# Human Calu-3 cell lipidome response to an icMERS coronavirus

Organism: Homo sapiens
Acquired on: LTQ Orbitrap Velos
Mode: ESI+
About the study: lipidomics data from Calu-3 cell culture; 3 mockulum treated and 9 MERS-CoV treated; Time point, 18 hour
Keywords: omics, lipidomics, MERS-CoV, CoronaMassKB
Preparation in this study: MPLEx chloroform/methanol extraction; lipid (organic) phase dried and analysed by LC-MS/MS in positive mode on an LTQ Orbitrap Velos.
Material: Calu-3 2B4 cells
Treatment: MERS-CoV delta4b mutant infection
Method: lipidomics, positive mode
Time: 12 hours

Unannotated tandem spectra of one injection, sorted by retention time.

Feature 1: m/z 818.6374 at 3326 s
183.9874 [880],
552.4495 [63],
632.8344 [24],
633.6474 [143],
677.5803 [275],
758.7054 [66],
759.6407 [406],
760.6730 [999],
800.8207 [21],
801.6365 [23]

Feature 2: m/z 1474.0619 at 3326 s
361.4440 [68],
364.4022 [421],
387.4375 [371],
390.3950 [31],
609.6354 [270],
724.6252 [671],
730.8119 [353],
732.5432 [122],
733.1904 [29],
742.6217 [72],
744.6171 [228],
750.6693 [999],
758.7855 [114],
768.7309 [71],
770.7456 [37],
782.9287 [87],
947.0823 [213],
972.8871 [264]

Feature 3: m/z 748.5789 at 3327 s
184.0332 [999],
266.2727 [26],
364.2943 [452],
385.3190 [226],
386.3009 [30],
387.2774 [32],
606.5904 [79],
607.6012 [50],
624.6567 [42],
703.6294 [34],
704.5810 [491],
705.5588 [235],
730.6465 [72]

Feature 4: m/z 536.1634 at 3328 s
147.0659 [132],
149.0451 [487],
167.0558 [58],
221.0848 [143],
223.0642 [111],
225.0434 [32],
239.0955 [40],
281.0517 [999],
299.0622 [700],
326.9664 [125],
341.0183 [151],
344.9771 [171],
355.0704 [28],
359.0293 [116],
415.0377 [515],
503.1080 [29]

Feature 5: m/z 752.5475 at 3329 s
267.2502 [38],
361.3278 [82],
362.3174 [106],
363.3666 [95],
364.3113 [749],
365.2891 [999],
366.2706 [538],
387.3068 [285],
388.3221 [564],
389.3165 [455],
390.3152 [308],
391.3155 [497],
392.3154 [268],
572.5665 [29],
611.6456 [22],
693.6531 [126],
733.6975 [45],
734.6087 [505]

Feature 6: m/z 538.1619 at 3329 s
147.0658 [256],
149.0450 [999],
151.0416 [272],
167.0556 [117],
221.0847 [175],
281.0513 [879],
282.0520 [388],
283.0486 [964],
299.0617 [634],
300.0628 [292],
301.0594 [707],
328.9635 [239],
343.0161 [174],
344.9765 [128],
345.9767 [118],
346.9744 [329],
361.0271 [122],
417.0350 [353]

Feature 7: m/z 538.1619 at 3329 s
281.0793 [143],
282.0735 [80],
283.0620 [164],
299.0900 [38],
301.0691 [48],
504.2472 [66],
505.1716 [524],
520.2695 [155],
521.1835 [999]

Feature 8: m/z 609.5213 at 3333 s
135.0476 [36],
171.0261 [40],
199.1037 [44],
201.1456 [38],
203.1228 [42],
261.2160 [40],
269.2397 [57],
279.2596 [999],
285.2424 [62],
287.3328 [46],
303.3631 [31],
305.2972 [183],
311.3039 [62],
355.2527 [33],
517.6289 [66],
535.5345 [59],
573.6484 [36],
591.5853 [293]

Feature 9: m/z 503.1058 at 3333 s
147.0659 [282],
149.0451 [999],
167.0557 [134],
221.0847 [266],
239.0955 [76],
281.0516 [928],
299.0620 [672],
324.9869 [21],
326.9663 [287],
341.0183 [229],
344.9769 [406],
359.0292 [172],
399.0061 [21],
415.0376 [524]

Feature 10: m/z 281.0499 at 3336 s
85.0818 [39],
123.0898 [73],
125.0568 [29],
133.0497 [61],
161.1116 [36],
165.0583 [89],
169.1596 [33],
170.1414 [32],
206.9629 [41],
221.2177 [54],
245.2591 [417],
249.0989 [37],
253.1683 [72],
262.2872 [30],
263.3059 [999],
264.2332 [498],
265.1496 [205],
267.1495 [177]

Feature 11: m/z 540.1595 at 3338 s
147.0657 [160],
149.0449 [548],
150.0441 [151],
151.0417 [394],
281.0508 [318],
282.0517 [310],
283.0485 [999],
284.0486 [361],
285.0457 [393],
299.0613 [209],
300.0617 [196],
301.0591 [685],
302.0595 [253],
303.0567 [317],
345.0121 [147],
417.0344 [258],
418.0351 [220],
419.0327 [715]

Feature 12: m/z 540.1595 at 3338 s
281.0416 [40],
282.0915 [37],
283.0268 [149],
284.0190 [57],
285.0325 [72],
301.0363 [34],
303.1196 [21],
506.2251 [40],
507.1580 [490],
521.5388 [21],
523.1234 [999]

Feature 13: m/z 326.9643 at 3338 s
104.9915 [42],
175.0228 [303],
182.8631 [42],
187.1934 [44],
212.2256 [168],
213.2269 [45],
220.2000 [89],
233.1086 [63],
251.0379 [999],
252.2761 [137],
267.1630 [306],
269.3206 [97],
283.1824 [113],
285.1284 [143],
291.2461 [90],
293.0677 [114],
294.2776 [169],
309.3369 [751]

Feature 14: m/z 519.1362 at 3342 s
109.0246 [45],
136.0425 [40],
147.0654 [189],
149.0449 [673],
167.0553 [51],
221.0837 [127],
225.0428 [60],
281.0511 [999],
299.0614 [796],
299.7480 [41],
301.1092 [42],
324.9891 [54],
326.9659 [201],
340.1659 [44],
341.0205 [72],
344.9774 [240],
359.0274 [78],
415.0440 [41]

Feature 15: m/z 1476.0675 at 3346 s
585.8201 [184],
690.7169 [647],
716.6343 [520],
717.6123 [123],
726.6859 [147],
730.7679 [103],
732.7568 [406],
734.0232 [135],
734.8486 [120],
744.5952 [382],
758.8489 [190],
760.1288 [102],
760.7853 [999],
770.4796 [83],
771.8851 [105],
774.7965 [105],
786.7515 [776],
915.8859 [83]

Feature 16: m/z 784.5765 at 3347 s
124.1177 [21],
124.9998 [23],
146.9818 [367],
147.9846 [52],
148.9858 [45],
184.0733 [999],
471.1296 [23],
479.3362 [24],
578.5253 [39],
579.5251 [131],
599.4981 [51],
600.5066 [130],
601.5060 [380],
643.5130 [26],
724.5069 [42],
725.4991 [240],
745.3405 [24],
784.5762 [197]

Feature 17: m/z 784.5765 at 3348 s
183.9854 [90],
599.6389 [34],
600.5828 [190],
601.5789 [78],
723.8221 [143],
724.6028 [999],
725.5128 [428],
741.5555 [23]

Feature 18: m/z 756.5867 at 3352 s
184.0120 [999],
489.3373 [29],
490.3848 [53],
502.4797 [20],
504.4384 [27],
572.6483 [28],
573.6058 [88],
601.6349 [21],
613.6637 [26],
614.6697 [30],
615.6730 [303],
631.6525 [20],
657.6550 [54],
658.6721 [70],
695.7489 [43],
696.6539 [813],
697.6077 [839],
713.5178 [24]

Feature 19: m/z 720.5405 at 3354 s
184.0734 [999],
185.0771 [111],
186.0774 [46],
577.5209 [24],
578.5251 [27],
579.5252 [294]

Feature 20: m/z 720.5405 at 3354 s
183.9684 [325],
184.9723 [55],
577.5794 [95],
578.6351 [168],
579.5723 [999]

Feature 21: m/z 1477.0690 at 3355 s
691.8444 [52],
692.7108 [334],
716.6332 [38],
717.6630 [61],
718.6440 [999],
732.6726 [134],
744.7216 [109],
746.7110 [41],
748.7317 [46],
760.6035 [596],
762.7549 [42],
774.7840 [146],
786.7413 [241],
800.8038 [42],
943.8087 [92],
969.7522 [35],
1331.9429 [37],
1419.1526 [101]

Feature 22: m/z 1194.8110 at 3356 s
563.3304 [335],
619.4026 [364],
675.4628 [550],
727.8251 [53],
729.3287 [928],
731.5416 [742],
783.6381 [66],
784.7798 [272],
785.4614 [985],
787.6320 [138],
840.3012 [108],
841.4014 [999],
842.0952 [47],
843.6373 [132],
896.2327 [74],
897.4453 [501],
899.7571 [137],
953.4924 [139]

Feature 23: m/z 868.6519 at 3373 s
464.3884 [51],
504.4504 [40],
561.6780 [29],
584.3372 [53],
586.4013 [37],
669.8123 [31],
683.6870 [359],
685.5729 [103],
781.6892 [21],
783.6971 [65],
808.5192 [128],
809.6549 [343],
810.7218 [999],
822.8997 [21],
850.7363 [97],
851.7261 [25]

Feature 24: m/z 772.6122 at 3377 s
184.0480 [999],
185.0336 [181],
186.0166 [45],
631.6071 [70],
649.6856 [35],
674.6356 [24],
712.6229 [41],
729.6198 [365]

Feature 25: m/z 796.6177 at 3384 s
183.9994 [999],
184.9890 [103],
613.6140 [125],
654.6765 [21],
655.6708 [68],
736.9139 [42],
737.6122 [527]

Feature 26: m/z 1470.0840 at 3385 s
363.3871 [73],
364.3636 [85],
486.5348 [22],
577.6954 [32],
585.6940 [53],
603.5997 [999],
605.6172 [22],
708.7030 [47],
726.6548 [409],
734.7560 [31],
744.5865 [689],
893.5327 [28],
966.8168 [168],
1347.1705 [28],
1368.0592 [20],
1470.0687 [60]

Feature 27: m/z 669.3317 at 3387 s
277.2949 [129],
295.3038 [999],
339.9996 [402],
650.2341 [23],
651.1484 [42],
652.3166 [765]

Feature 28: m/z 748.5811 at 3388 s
184.0461 [999],
364.3201 [101],
385.3366 [47],
386.3064 [59],
465.3179 [24],
483.3397 [26],
605.6528 [46],
606.6800 [48],
607.6431 [186],
625.6771 [43],
705.5920 [687],
730.5736 [24]

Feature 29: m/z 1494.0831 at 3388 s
392.3682 [167],
603.6174 [999],
627.6285 [269],
718.6897 [104],
726.6483 [123],
732.6927 [155],
733.6193 [160],
734.6974 [436],
744.6494 [604],
748.6390 [102],
750.5334 [885],
760.6437 [443],
761.6577 [125],
768.5601 [267],
774.6479 [211],
775.7111 [112],
776.7583 [148],
994.7445 [108]

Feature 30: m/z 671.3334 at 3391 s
151.1406 [29],
181.1435 [28],
277.3058 [100],
279.2353 [35],
295.2710 [657],
296.3713 [424],
340.0613 [138],
341.0694 [134],
342.0341 [270],
652.7269 [88],
654.2343 [999]

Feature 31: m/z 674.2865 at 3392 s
181.1323 [22],
232.8936 [21],
311.3148 [300],
336.3017 [40],
362.2375 [117],
364.2508 [999],
390.2997 [27],
585.7113 [34],
594.9789 [24],
599.7015 [27],
611.6835 [28],
614.0788 [34],
614.7128 [40],
628.4023 [32],
655.6573 [137],
656.6129 [303],
657.5790 [160]

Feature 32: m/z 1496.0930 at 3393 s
603.6836 [675],
604.5997 [585],
605.7533 [307],
627.7057 [594],
628.6925 [982],
629.6484 [707],
720.7521 [486],
728.6816 [455],
736.6968 [295],
745.7344 [481],
748.7499 [999],
750.7166 [440],
761.8019 [407],
762.7363 [306],
768.5380 [741],
769.7145 [700],
770.6553 [462],
777.8466 [350]

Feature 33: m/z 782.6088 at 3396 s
184.0016 [553],
599.5963 [211],
627.6573 [27],
641.6329 [42],
722.9022 [87],
723.5874 [999]

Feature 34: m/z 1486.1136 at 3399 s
578.5591 [72],
627.5612 [313],
628.6039 [264],
718.6499 [509],
719.7167 [527],
732.7921 [80],
733.6990 [65],
742.6942 [28],
766.6947 [32],
767.5783 [35],
768.6851 [789],
769.6754 [999],
782.8799 [86],
783.9469 [66],
902.8909 [30],
951.9550 [66],
1000.9176 [31],
1428.1936 [73]

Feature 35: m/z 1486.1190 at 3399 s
577.6501 [168],
627.5680 [322],
717.5797 [48],
718.7068 [574],
732.7552 [31],
741.5824 [24],
768.5774 [999],
782.7142 [80],
853.7573 [40],
951.6976 [43],
1427.1505 [36]

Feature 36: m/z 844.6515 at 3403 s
184.0278 [136],
309.1354 [34],
310.0344 [165],
462.3979 [308],
463.5029 [110],
535.7014 [100],
604.4697 [81],
633.7899 [111],
645.5736 [85],
657.6752 [35],
658.9188 [58],
659.7228 [699],
661.6938 [73],
703.7103 [171],
784.7667 [118],
785.7284 [796],
786.7912 [999],
826.8470 [185]

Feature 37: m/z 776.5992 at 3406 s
184.0325 [999],
185.0172 [253],
186.0162 [62],
359.3105 [31],
364.3629 [57],
387.3461 [261],
390.3312 [774],
392.4717 [22],
413.3805 [32],
416.3154 [49],
418.3787 [171],
591.6846 [39],
635.6254 [29],
733.5900 [20],
758.6262 [143]

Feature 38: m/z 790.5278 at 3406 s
120.9663 [229],
145.9980 [25],
164.0086 [421],
184.0735 [202],
185.0772 [40],
186.0779 [33],
341.3053 [124],
443.2535 [38],
461.2651 [22],
463.2227 [51],
605.5515 [202],
627.5353 [252],
628.5393 [32],
649.5177 [999],
650.5225 [127],
667.5278 [34],
747.4944 [121],
790.5358 [24]

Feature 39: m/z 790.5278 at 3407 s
184.0591 [67],
185.0589 [24],
605.7068 [890],
649.6617 [992],
667.6686 [64],
731.6450 [54],
747.5960 [999]

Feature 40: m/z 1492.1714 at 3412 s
718.6302 [879],
732.6287 [128],
744.6453 [34],
745.6909 [21],
746.6826 [30],
747.6689 [23],
748.6427 [31],
774.6676 [999],
788.6598 [157],
901.7109 [42],
957.6570 [83],
1433.0900 [67]

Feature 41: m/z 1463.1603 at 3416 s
718.6862 [95],
719.7394 [183],
720.6596 [999],
733.7214 [25],
734.6979 [115],
744.6600 [738],
745.6559 [171],
746.6428 [98],
758.6822 [125],
759.6747 [23],
903.6935 [47],
927.6567 [84],
1405.1646 [56]

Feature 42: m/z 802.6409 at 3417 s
183.9710 [999],
184.9741 [203],
185.9692 [51],
387.3165 [55],
390.2884 [577],
413.3116 [224],
416.3170 [187],
442.4580 [74],
603.5637 [197],
617.7977 [36],
661.6802 [40],
679.5256 [29],
743.6278 [42],
744.6776 [92],
759.5388 [24],
784.5563 [111]

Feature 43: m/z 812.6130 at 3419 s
184.0146 [999],
207.9320 [22],
627.6299 [221],
630.8016 [25],
631.7227 [143],
632.7585 [44],
649.7957 [60],
650.7067 [20],
725.6061 [23],
753.5967 [43]

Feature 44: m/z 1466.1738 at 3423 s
720.0893 [76],
720.7575 [823],
721.7144 [999],
722.6854 [523],
734.7260 [104],
735.7187 [117],
736.7330 [64],
744.7067 [360],
745.7158 [663],
746.6974 [671],
758.6805 [70],
759.7174 [131],
760.7280 [100],
904.8112 [44],
927.7815 [37],
928.7684 [87],
929.7896 [85],
1407.2080 [103]

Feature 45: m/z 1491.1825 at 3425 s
720.6364 [42],
721.6757 [32],
744.6880 [528],
745.7197 [802],
746.7127 [999],
747.6918 [628],
758.6720 [76],
759.7145 [125],
760.6945 [122],
761.7088 [89],
770.7367 [39],
771.7025 [37],
927.7509 [46],
928.7474 [65],
929.7684 [68],
930.7120 [37],
1432.1860 [78]

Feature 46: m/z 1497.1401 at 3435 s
119.0985 [56],
125.0000 [174],
177.9813 [62],
184.0734 [999],
185.0773 [267],
186.0778 [144],
198.0892 [67],
219.2327 [65],
282.1107 [64],
346.9550 [66],
455.2555 [65],
464.3523 [111],
566.8882 [53],
592.6605 [62],
723.3237 [79],
850.6976 [61],
1167.2587 [58],
1288.8646 [62]

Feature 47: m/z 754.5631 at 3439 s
95.0854 [40],
120.9663 [48],
121.1014 [38],
135.1171 [24],
146.9820 [28],
164.0085 [143],
266.2848 [61],
267.2879 [63],
364.2617 [138],
365.2649 [176],
366.2675 [81],
389.3056 [515],
390.3092 [999],
391.3121 [700],
591.5358 [101],
613.5156 [140],
695.5019 [43],
711.4940 [69]

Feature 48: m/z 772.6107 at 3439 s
184.0279 [999],
184.9872 [190],
186.0059 [43],
504.4234 [41],
505.4337 [76],
506.4335 [33],
507.4624 [22],
711.6590 [46],
712.6282 [189],
713.6119 [57],
729.5859 [37]

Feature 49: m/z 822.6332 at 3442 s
183.9832 [999],
184.9778 [109],
186.0069 [30],
639.6068 [102],
762.9387 [25],
763.6113 [418]

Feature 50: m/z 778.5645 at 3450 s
292.3143 [20],
294.2803 [36],
385.3030 [230],
386.3104 [408],
387.2999 [218],
389.3270 [319],
390.2946 [741],
392.3235 [795],
393.3201 [999],
394.3226 [433],
464.4608 [53],
637.6763 [21],
734.5405 [21],
759.6205 [168],
760.6307 [390]

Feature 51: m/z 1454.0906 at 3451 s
339.3207 [38],
364.2923 [329],
389.3568 [159],
390.3386 [25],
512.4362 [21],
561.6413 [52],
611.6106 [107],
702.5890 [292],
734.7278 [45],
752.6519 [999],
776.6843 [28],
924.8392 [110],
974.9382 [123]

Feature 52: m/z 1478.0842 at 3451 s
364.3332 [27],
385.4579 [41],
392.3532 [69],
702.7870 [30],
718.6339 [75],
732.6862 [561],
733.8621 [43],
734.7770 [68],
744.7349 [36],
746.0189 [96],
746.7771 [999],
760.8779 [166],
776.6848 [290],
915.9287 [65],
929.9398 [24],
998.9475 [24],
1419.3031 [70]

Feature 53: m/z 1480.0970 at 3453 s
385.2696 [90],
386.4118 [85],
702.6838 [141],
720.6711 [271],
732.8313 [152],
733.7539 [240],
734.7208 [551],
746.6710 [999],
747.8245 [562],
748.6974 [402],
760.6062 [465],
774.7494 [87],
776.7022 [214],
777.8040 [261],
778.6857 [255],
917.8163 [125],
953.9758 [99],
1421.2106 [70]

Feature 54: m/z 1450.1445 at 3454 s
702.6765 [24],
746.6310 [529],
747.6790 [999],
748.6400 [637]

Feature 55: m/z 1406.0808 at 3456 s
339.2668 [165],
340.3321 [115],
364.2744 [413],
365.2551 [252],
366.2690 [47],
462.3760 [31],
561.6720 [111],
562.5789 [147],
563.6699 [104],
684.6921 [24],
685.6885 [50],
686.6733 [23],
702.6197 [657],
703.6138 [999],
704.6024 [565],
924.8846 [102],
925.8962 [235],
926.9313 [270]

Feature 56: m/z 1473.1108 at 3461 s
339.3785 [81],
365.3943 [174],
629.7617 [505],
630.7494 [738],
631.7426 [467],
703.6145 [115],
704.7673 [130],
769.7556 [105],
770.8958 [305],
771.7863 [920],
772.7458 [999],
850.7927 [71],
913.4603 [73],
993.0537 [72],
994.1471 [104],
995.0518 [290],
1438.2421 [72],
1456.3862 [122]

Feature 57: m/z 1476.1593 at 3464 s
629.6554 [50],
631.7466 [145],
703.7618 [47],
704.7461 [131],
706.7542 [94],
729.9814 [221],
730.7013 [75],
732.6904 [999],
744.7906 [964],
746.8860 [468],
758.7244 [130],
772.6907 [215],
774.6857 [124],
1119.7745 [154]

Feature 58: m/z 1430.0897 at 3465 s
339.2837 [176],
364.2444 [190],
390.2916 [373],
462.3221 [34],
561.5932 [89],
587.5973 [134],
684.6852 [31],
702.5740 [568],
710.6385 [42],
726.7779 [31],
728.5869 [999],
950.8123 [413]

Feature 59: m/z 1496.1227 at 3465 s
118.1017 [36],
125.0003 [52],
170.8097 [30],
184.0734 [999],
185.0774 [246],
186.0776 [155],
314.0414 [30],
392.1835 [44],
433.7189 [34],
513.8806 [30],
579.6798 [32],
844.3716 [38],
1090.9841 [36],
1124.3293 [40],
1408.6647 [31],
1408.9177 [33]

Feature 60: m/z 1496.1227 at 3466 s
537.6278 [72],
653.6364 [127],
654.7198 [238],
734.6852 [72],
746.7906 [139],
747.7629 [251],
748.6615 [931],
749.7527 [999],
750.6948 [399],
751.6306 [136],
762.7955 [150],
764.7508 [76],
768.3634 [100],
794.6974 [249],
795.6069 [278],
932.7559 [120],
1351.8751 [180],
1436.0575 [109]

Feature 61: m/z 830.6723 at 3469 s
184.0204 [195],
382.3308 [72],
383.2166 [39],
444.4213 [56],
526.4632 [37],
631.5724 [970],
645.6833 [714],
647.6882 [65],
661.7380 [56],
668.7244 [325],
689.7764 [102],
770.9589 [74],
771.6086 [999],
772.7825 [245],
787.7434 [95],
803.5667 [35],
812.7637 [214],
813.7493 [56]

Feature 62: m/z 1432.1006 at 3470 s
339.2846 [229],
340.2687 [134],
364.2415 [246],
365.2636 [123],
390.2621 [499],
391.2868 [297],
563.5999 [216],
587.6215 [90],
588.5588 [158],
702.5996 [372],
703.6157 [587],
704.6150 [439],
728.5829 [695],
729.6389 [999],
730.6324 [517],
950.8680 [126],
951.8484 [336],
952.8602 [470]

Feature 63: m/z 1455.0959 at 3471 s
339.3387 [127],
364.2424 [27],
390.3490 [380],
587.6313 [156],
613.6587 [114],
702.7101 [45],
703.6832 [26],
704.7273 [21],
710.7294 [47],
728.6241 [999],
729.3430 [28],
752.7207 [68],
753.7192 [100],
754.6986 [207],
976.8632 [277]

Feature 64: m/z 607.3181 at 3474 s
223.0521 [68],
224.0555 [35],
241.0629 [46],
279.1147 [370],
280.1180 [388],
281.1203 [96],
297.1251 [68],
298.1288 [67],
335.1779 [37],
336.1806 [57],
343.0867 [38],
344.0895 [39],
354.1912 [32],
494.1946 [74],
495.1976 [40],
550.2568 [57],
551.2604 [40],
607.3221 [999]

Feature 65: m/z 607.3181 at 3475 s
222.9968 [273],
223.9992 [174],
241.0172 [340],
242.0101 [210],
279.0902 [999],
280.0920 [909],
281.0842 [200],
297.0903 [299],
298.1015 [280],
335.1870 [234],
336.1807 [320],
400.1714 [158],
438.1839 [162],
493.2275 [214],
494.2468 [691],
495.2483 [242],
550.2975 [664],
551.2919 [269]

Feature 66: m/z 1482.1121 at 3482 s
390.4129 [111],
718.7687 [73],
720.7529 [999],
729.9124 [111],
730.6514 [74],
734.7477 [176],
735.8013 [170],
736.7476 [79],
746.7859 [157],
747.7766 [230],
753.1357 [93],
753.8536 [82],
754.7755 [122],
762.7463 [673],
763.7883 [121],
764.8012 [66],
776.8042 [153],
945.7593 [80]

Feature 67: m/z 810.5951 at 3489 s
146.9820 [999],
184.0735 [381],
265.2531 [22],
467.2542 [54],
605.5518 [470],
606.5544 [83],
627.5331 [772],
628.5366 [132],
751.5256 [240],
752.5298 [48],
810.5995 [94]

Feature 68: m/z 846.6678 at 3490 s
183.9775 [184],
661.6794 [100],
663.7901 [23],
705.6838 [81],
786.6983 [71],
787.6078 [499],
788.6343 [999],
789.2630 [51],
828.8813 [26],
846.6611 [144]

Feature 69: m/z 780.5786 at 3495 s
363.3143 [32],
387.2768 [266],
388.2971 [445],
389.3097 [274],
392.3241 [647],
393.3056 [999],
394.2935 [485],
418.3588 [81],
419.3547 [163],
420.3237 [99],
600.6137 [558],
602.7397 [75],
611.6868 [34],
618.6059 [226],
639.5572 [166],
721.5675 [615],
761.7302 [83],
762.6950 [412]

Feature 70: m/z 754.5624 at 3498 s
361.3156 [156],
362.3110 [266],
363.3083 [167],
365.3168 [22],
390.3090 [51],
392.3364 [683],
393.3389 [999],
394.3463 [515],
613.5957 [98],
695.5702 [23],
735.6835 [44],
736.6636 [291]

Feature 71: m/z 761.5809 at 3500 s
125.0000 [77],
184.0735 [999],
185.0771 [119],
294.3159 [153],
295.3192 [44]

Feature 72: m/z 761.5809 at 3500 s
184.0446 [999],
185.0451 [91],
294.3539 [399],
295.3261 [100],
296.3437 [33]

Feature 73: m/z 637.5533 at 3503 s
185.1162 [21],
199.0964 [20],
213.1326 [28],
289.3365 [46],
293.2562 [24],
305.3555 [40],
307.2816 [999],
311.2285 [67],
563.6150 [26],
581.2852 [109],
601.6334 [26],
619.5953 [233]

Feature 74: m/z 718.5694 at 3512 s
183.9976 [999],
339.3320 [97],
340.3124 [148],
341.2920 [91],
378.3089 [387],
379.3148 [550],
380.2999 [300],
478.3819 [64],
563.6264 [93],
577.6027 [428],
699.6755 [50],
700.6915 [156]
